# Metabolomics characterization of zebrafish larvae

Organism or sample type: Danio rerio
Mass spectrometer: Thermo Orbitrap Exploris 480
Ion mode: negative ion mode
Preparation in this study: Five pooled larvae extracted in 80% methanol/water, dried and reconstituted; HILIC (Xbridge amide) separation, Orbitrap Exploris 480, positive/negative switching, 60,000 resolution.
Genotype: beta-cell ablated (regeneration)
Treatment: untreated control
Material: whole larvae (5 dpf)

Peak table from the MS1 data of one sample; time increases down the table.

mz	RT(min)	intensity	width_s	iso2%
417.581	7.13	5.9e5	5	-
276.055	7.13	5.4e5	5	-
403.556	7.13	5.2e5	4	-
126.965	7.13	4.4e5	79	-
201.041	7.13	4.1e5	14	-
181.064	7.13	3.6e5	5	-
178.066	7.13	2.8e5	3	-
203.072	7.13	2.8e5	11	-
295.998	7.13	2.7e5	4	-
190.094	7.13	2.4e5	5	-
187.025	7.13	1.9e5	14	-
195.074	7.13	1.8e5	3	-
203.020	7.13	1.6e5	14	-
292.036	7.13	1.6e5	3	-
302.981	7.13	1.2e5	9	-
838.174	7.13	1.2e5	5	-
318.102	7.13	1.0e5	3	-
202.049	7.13	9.4e4	9	-
135.042	7.13	8.9e4	13	-
305.063	7.13	7.6e4	4	-
279.099	7.14	2.5e5	5	-
417.079	7.14	2.3e5	3	-
117.019	7.14	1.3e5	11	-
624.066	7.14	1.2e5	3	-
350.052	7.14	1.0e5	3	-
229.052	7.14	8.5e4	9	-
609.152	7.14	7.6e4	3	-
271.004	7.15	5.9e5	5	-
275.088	7.15	2.9e5	7	-
286.978	7.15	1.6e5	5	-
328.071	7.16	6.0e5	5	-
499.051	7.16	4.0e5	3	-
360.130	7.16	3.1e5	5	-
794.157	7.16	2.5e5	4	-
382.551	7.16	1.9e5	3	-
237.092	7.16	1.6e5	7	-
125.007	7.16	1.4e5	3	-
330.167	7.16	1.0e5	7	-
299.055	7.17	5.5e5	3	-
641.091	7.17	3.5e5	153	-
395.070	7.17	1.9e5	4	-
793.155	7.17	1.6e5	3	-
273.966	7.17	1.5e5	5	-
112.040	7.17	1.1e5	5	-
79.957	7.17	1.0e5	5	-
206.010	7.17	1.0e5	3	-
565.121	7.17	9.7e4	3	-
156.030	7.19	5.8e5	4	-
261.073	7.19	5.0e5	5	-
181.058	7.19	4.4e5	4	-
88.040	7.19	4.1e5	4	-
231.062	7.19	4.1e5	4	-
115.004	7.19	2.9e5	11	-
175.038	7.19	2.5e5	4	-
376.119	7.19	1.7e5	7	-
257.078	7.19	1.5e5	3	-
321.037	7.19	1.5e5	3	-
349.089	7.19	1.2e5	3	-
205.035	7.19	1.0e5	13	-
154.051	7.19	8.4e4	7	-
133.033	7.19	6.9e4	5	-
164.072	7.19	6.0e4	5	-
151.043	7.20	4.9e5	6	-
121.030	7.20	3.1e5	45	-
121.082	7.20	2.8e5	7	-
473.225	7.20	1.8e5	3	-
350.095	7.20	1.7e5	4	-
296.135	7.20	1.5e5	5	-
243.062	7.20	1.4e5	3	-
212.060	7.20	9.4e4	5	-
177.040	7.20	8.0e4	4	-
317.085	7.21	3.1e5	4	-
302.099	7.21	1.4e5	3	-
260.969	7.21	1.2e5	8	-
138.971	7.21	9.6e4	4	-
111.020	7.21	8.2e4	7	-
382.100	7.21	7.8e4	3	-
404.081	7.21	7.3e4	4	-
345.079	7.22	2.9e5	5	-
362.115	7.22	2.7e5	4	-
399.680	7.22	2.5e5	3	-
359.156	7.22	2.4e5	4	-
227.091	7.22	2.3e5	5	-
456.210	7.22	2.1e5	4	-
299.103	7.22	2.0e5	3	-
154.018	7.22	1.4e5	5	-
379.110	7.22	1.3e5	5	-
240.037	7.22	1.3e5	3	-
264.036	7.22	1.1e5	3	-
217.035	7.22	7.8e4	7	-
135.043	7.22	6.8e4	5	-
800.368	7.22	6.6e4	3	-
528.231	7.22	6.1e4	3	-
342.167	7.22	5.9e4	3	-
392.673	7.23	3.3e5	3	-
351.102	7.23	2.8e5	3	-
309.110	7.23	2.3e5	4	-
388.173	7.23	2.2e5	3	-
399.046	7.23	1.4e5	3	-
370.137	7.23	1.1e5	3	-
173.093	7.23	1.1e5	5	-
277.086	7.23	8.9e4	3	-
786.352	7.23	8.3e4	3	-
115.015	7.23	8.3e4	6	-
372.116	7.23	8.1e4	3	-
158.021	7.23	8.0e4	4	-
249.060	7.23	8.0e4	3	-
544.262	7.23	7.2e4	3	-
553.263	7.23	7.1e4	3	-
147.030	7.24	5.6e5	13	-
347.049	7.24	5.5e5	3	-
439.220	7.24	5.0e5	5	-
89.036	7.24	4.8e5	5	-
165.040	7.24	3.8e5	5	-
701.154	7.24	3.8e5	3	-
129.019	7.24	3.7e5	13	-
448.590	7.24	3.3e5	5	-
283.022	7.24	2.8e5	3	-
316.035	7.24	2.7e5	4	-
677.330	7.24	2.4e5	4	-
255.014	7.24	2.3e5	3	-
285.073	7.24	2.3e5	3	-
492.712	7.24	2.2e5	3	-
272.161	7.24	2.0e5	3	-
301.118	7.24	1.8e5	3	-
298.024	7.24	1.6e5	11	-
103.004	7.24	1.6e5	6	-
219.015	7.24	1.4e5	7	-
349.070	7.24	1.4e5	3	-
554.246	7.24	1.3e5	4	-
316.151	7.24	1.3e5	4	-
459.210	7.24	1.3e5	3	-
471.209	7.24	1.1e5	4	-
585.252	7.24	1.0e5	3	-
271.108	7.24	9.7e4	3	-
872.726	7.24	8.5e4	3	-
251.054	7.24	7.9e4	3	-
251.023	7.24	7.9e4	3	-
145.014	7.24	7.5e4	4	-
857.386	7.24	6.4e4	3	-
155.002	7.25	6.4e5	64	-
195.051	7.25	5.6e5	7	-
625.119	7.25	5.0e5	3	-
457.194	7.25	5.0e5	3	-
376.064	7.25	4.9e5	3	-
360.071	7.25	4.7e5	4	-
519.064	7.25	4.6e5	3	-
475.130	7.25	4.1e5	3	-
271.926	7.25	3.7e5	4	-
485.705	7.25	3.4e5	3	-
136.024	7.25	3.4e5	4	-
412.078	7.25	3.4e5	3	-
858.388	7.25	3.2e5	3	-
382.038	7.25	3.2e5	4	-
310.036	7.25	3.2e5	3	-
381.108	7.25	3.1e5	3	-
218.034	7.25	3.0e5	5	-
549.230	7.25	3.0e5	3	-
182.013	7.25	2.9e5	4	-
312.558	7.25	2.7e5	3	-
476.091	7.25	2.6e5	3	-
567.141	7.25	2.5e5	3	-
87.009	7.25	2.4e5	37	-
380.023	7.25	2.2e5	4	-
120.070	7.25	2.2e5	5	-
360.178	7.25	2.1e5	3	-
404.976	7.25	2.0e5	3	-
392.126	7.25	1.9e5	3	-
297.016	7.25	1.7e5	3	-
356.182	7.25	1.7e5	3	-
700.151	7.25	1.7e5	3	-
334.121	7.25	1.6e5	3	-
325.055	7.25	1.5e5	3	-
244.130	7.25	1.5e5	8	-
448.088	7.25	1.5e5	4	-
420.568	7.25	1.4e5	4	-
515.638	7.25	1.3e5	3	-
308.038	7.25	1.3e5	3	-
231.968	7.25	1.2e5	4	-
360.142	7.25	1.2e5	3	-
98.972	7.25	1.2e5	5	-
548.227	7.25	1.1e5	3	-
311.989	7.25	1.1e5	3	-
624.116	7.25	1.1e5	3	-
374.157	7.25	1.0e5	5	-
373.100	7.25	1.0e5	4	-
312.057	7.25	9.9e4	3	-
396.128	7.25	9.6e4	3	-
176.949	7.25	9.3e4	6	-
278.052	7.25	8.9e4	4	-
359.068	7.25	8.9e4	3	-
287.020	7.25	8.0e4	3	-
420.203	7.25	7.8e4	3	-
149.009	7.25	7.8e4	3	-
332.147	7.25	6.9e4	5	-
292.123	7.25	6.5e4	4	-
536.127	7.25	5.9e4	3	-
344.015	7.27	4.7e5	4	-
347.025	7.27	3.5e5	3	-
174.005	7.27	3.3e5	4	-
